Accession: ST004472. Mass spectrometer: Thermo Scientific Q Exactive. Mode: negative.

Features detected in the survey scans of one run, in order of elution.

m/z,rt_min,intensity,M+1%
214.905,14.32,5.2e4,-
336.817,14.32,5.0e4,-
317.999,14.32,4.4e4,-
160.001,14.32,4.4e4,-
532.770,14.32,4.1e4,-
511.146,14.34,3.4e5,-
174.934,14.34,2.2e5,-
172.001,14.34,1.0e5,-
609.124,14.34,9.2e4,-
158.057,14.34,8.0e4,-
335.138,14.34,6.6e4,-
128.045,14.34,6.3e4,-
549.102,14.34,6.1e4,-
510.143,14.34,4.8e4,-
299.989,14.34,4.4e4,-
494.834,14.34,4.2e4,-
175.934,14.34,4.1e4,-
132.946,14.36,3.3e5,-
134.943,14.36,1.1e5,-
159.965,14.36,8.7e4,-
388.912,14.36,7.1e4,-
508.885,14.36,6.4e4,-
139.975,14.36,5.9e4,-
396.838,14.36,5.4e4,-
454.880,14.36,4.2e4,-
192.957,14.39,3.2e5,-
490.856,14.39,3.0e5,-
256.947,14.39,2.9e5,-
350.869,14.39,2.9e5,-
452.901,14.39,2.3e5,-
159.939,14.39,2.0e5,-
354.924,14.39,1.9e5,-
506.887,14.39,1.3e5,-
588.833,14.39,1.2e5,-
143.970,14.39,9.9e4,-
160.968,14.39,9.8e4,-
492.854,14.39,9.6e4,-
548.898,14.39,9.0e4,-
590.812,14.39,8.7e4,-
336.971,14.39,8.1e4,-
203.991,14.39,7.6e4,-
396.857,14.39,6.6e4,-
97.977,14.39,5.9e4,-
376.906,14.39,5.7e4,-
196.926,14.39,5.3e4,-
299.002,14.39,4.4e4,-
356.903,14.39,4.3e4,-
296.882,14.41,2.5e5,-
394.859,14.41,2.1e5,-
492.835,14.41,1.2e5,-
550.877,14.41,1.0e5,-
448.846,14.41,8.3e4,-
336.836,14.41,7.0e4,-
328.890,14.41,6.4e4,-
686.811,14.41,6.3e4,-
648.854,14.41,6.0e4,-
454.899,14.41,5.8e4,-
258.945,14.41,5.5e4,-
376.928,14.41,4.6e4,-
172.985,14.41,4.5e4,-
590.831,14.41,4.5e4,-
374.949,14.43,1.5e5,-
290.934,14.43,1.1e5,-
238.859,14.43,8.7e4,-
214.955,14.43,6.8e4,-
77.015,14.46,1.4e5,-
116.978,14.46,7.1e4,-
95.986,14.46,5.0e4,-
139.994,14.46,4.4e4,-
216.994,14.48,8.3e4,-
230.913,14.48,4.5e4,-
120.012,14.51,8.3e4,-
156.005,14.51,4.2e4,-
116.959,14.58,1.7e5,-
118.030,14.62,4.9e4,-
117.955,14.65,5.3e4,-
160.949,14.67,2.5e5,-
106.041,14.67,9.8e4,-
156.928,14.70,3.1e5,-
96.977,14.70,6.8e4,-
161.944,14.70,6.4e4,-
162.939,14.72,2.1e5,-
76.970,14.72,1.7e5,-
95.980,14.72,9.6e4,-
96.969,14.72,7.6e4,-
318.864,14.72,6.4e4,-
136.891,14.74,2.5e5,-
278.929,14.74,1.3e5,-
220.887,14.74,1.1e5,-
236.918,14.74,1.0e5,-
132.900,14.74,4.2e4,-
248.072,14.74,4.2e4,-
189.013,14.77,1.4e5,-
135.895,14.77,8.8e4,-
203.028,14.77,8.5e4,-
270.003,14.77,6.9e4,-
188.905,14.77,6.7e4,-
220.944,14.79,1.7e5,-
144.975,14.79,1.2e5,-
286.916,14.79,9.7e4,-
